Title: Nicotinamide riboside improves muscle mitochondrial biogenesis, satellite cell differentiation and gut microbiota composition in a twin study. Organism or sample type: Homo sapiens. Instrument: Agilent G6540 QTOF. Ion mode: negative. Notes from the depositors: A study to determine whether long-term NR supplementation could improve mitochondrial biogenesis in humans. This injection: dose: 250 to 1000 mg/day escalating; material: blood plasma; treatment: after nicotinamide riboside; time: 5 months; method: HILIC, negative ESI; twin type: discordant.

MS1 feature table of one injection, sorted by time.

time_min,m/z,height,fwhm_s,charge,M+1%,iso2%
3.04,400.998,1.1e3,7,-,-,-
3.04,580.999,8.6e2,17,-,-,-
3.05,450.994,1.1e3,12,-,-,-
3.05,554.997,1.1e3,17,-,-,-
3.05,567.002,1.0e3,9,-,-,-
3.05,689.003,9.5e2,24,-,-,-
3.05,314.994,9.5e2,10,-,-,-
3.05,320.999,8.5e2,13,-,-,-
3.05,660.999,8.5e2,12,-,-,-
3.05,921.008,8.4e2,5,-,-,-
3.05,746.999,8.3e2,21,-,-,-
3.06,268.991,1.3e3,5,-,-,-
3.06,530.999,1.1e3,23,-,-,-
3.06,472.998,1.1e3,15,-,-,-
3.06,519.000,1.0e3,13,-,-,-
3.06,506.991,9.8e2,34,-,-,-
3.06,306.992,9.5e2,7,-,-,-
3.06,582.998,9.5e2,15,-,-,-
3.06,490.999,9.3e2,8,-,-,-
3.06,520.993,9.1e2,12,-,-,-
3.06,623.002,8.7e2,10,-,-,-
3.06,851.013,8.6e2,6,-,-,-
3.06,637.004,8.6e2,8,-,-,-
3.06,697.003,8.5e2,18,-,-,-
3.06,624.993,8.2e2,8,-,-,-
3.06,476.998,8.2e2,7,-,-,-
3.06,416.995,8.1e2,13,-,-,-
3.06,354.996,8.1e2,12,-,-,-
3.06,598.996,8.0e2,4,-,-,-
3.07,391.002,1.1e3,7,-,-,-
3.07,430.998,1.0e3,13,-,-,-
3.07,566.993,1.0e3,4,-,-,-
3.07,577.002,1.0e3,12,-,-,-
3.07,436.997,1.0e3,8,-,-,-
3.07,314.989,9.9e2,10,-,-,-
3.07,236.982,9.0e2,12,-,-,-
3.07,508.994,8.7e2,25,-,-,-
3.07,634.990,8.5e2,7,-,-,-
3.07,538.999,8.3e2,14,-,-,-
3.07,709.006,8.3e2,6,-,-,-
3.08,534.994,9.9e2,6,-,-,-
3.08,444.994,9.0e2,24,-,-,-
3.08,552.995,8.9e2,8,-,-,-
3.08,632.996,8.7e2,9,-,-,-
3.08,384.995,8.6e2,6,-,-,-
3.08,613.000,8.5e2,20,-,-,-
3.08,589.000,8.5e2,7,-,-,-
3.08,342.991,8.4e2,6,-,-,-
3.08,550.987,8.2e2,7,-,-,-
3.09,458.989,1.2e3,34,-,-,-
3.09,390.996,1.1e3,15,-,-,-
3.09,422.999,1.1e3,22,-,-,-
3.09,318.985,1.1e3,10,-,-,-
3.09,346.994,1.0e3,7,-,-,-
3.09,514.998,1.0e3,10,-,-,-
3.09,396.990,9.5e2,5,-,-,-
3.09,296.998,9.4e2,12,-,-,-
3.09,464.990,9.0e2,3,-,-,-
3.09,591.006,8.9e2,4,-,-,-
3.09,656.999,8.5e2,6,-,-,-
3.09,528.997,8.5e2,13,-,-,-
3.10,646.996,1.1e3,6,-,-,-
3.10,500.997,9.9e2,7,-,-,-
3.10,250.995,9.8e2,6,-,-,-
3.10,754.998,9.4e2,29,-,-,-
3.10,400.991,9.1e2,7,-,-,-
3.10,230.989,8.5e2,6,-,-,-
3.10,578.999,8.1e2,12,-,-,-
3.11,340.998,1.2e3,22,-,-,-
3.11,309.000,1.0e3,4,-,-,-
3.11,470.995,1.0e3,9,-,-,-
3.11,486.995,9.5e2,9,-,-,-
3.11,388.995,9.2e2,18,-,-,-
3.11,640.993,8.2e2,7,-,-,-
3.11,570.993,8.0e2,6,-,-,-
3.13,592.997,9.6e2,21,-,-,-
3.13,482.996,8.6e2,10,-,-,-
3.13,749.001,8.1e2,25,-,-,-
3.15,196.947,1.1e3,5,-,-,-
3.18,1136.496,1.3e3,4,-,-,-
3.18,382.842,1.1e3,6,-,-,-
3.19,1222.454,1.2e3,4,1,40,44
3.20,1054.532,1.2e3,4,-,-,-
3.20,550.765,1.2e3,6,-,-,-
3.20,466.803,9.9e2,5,-,-,-
3.20,1306.417,8.2e2,4,-,-,-
3.26,408.993,9.7e2,6,-,-,-
3.27,134.866,8.9e2,3,-,-,-
3.27,416.996,8.6e2,4,-,-,-
3.28,706.354,1.0e3,13,-,-,-
3.28,780.285,8.3e2,3,-,-,-
3.29,441.000,9.0e2,5,-,-,-
3.36,484.558,1.1e3,5,-,-,-
3.36,704.356,9.3e2,18,-,-,-
3.37,482.559,1.1e3,12,-,-,-
3.37,647.005,1.1e3,8,-,-,-
3.37,591.000,9.8e2,6,-,-,-
3.37,556.492,9.5e2,15,-,-,-
3.37,458.994,9.1e2,14,-,-,-
3.37,336.691,9.0e2,9,-,-,-
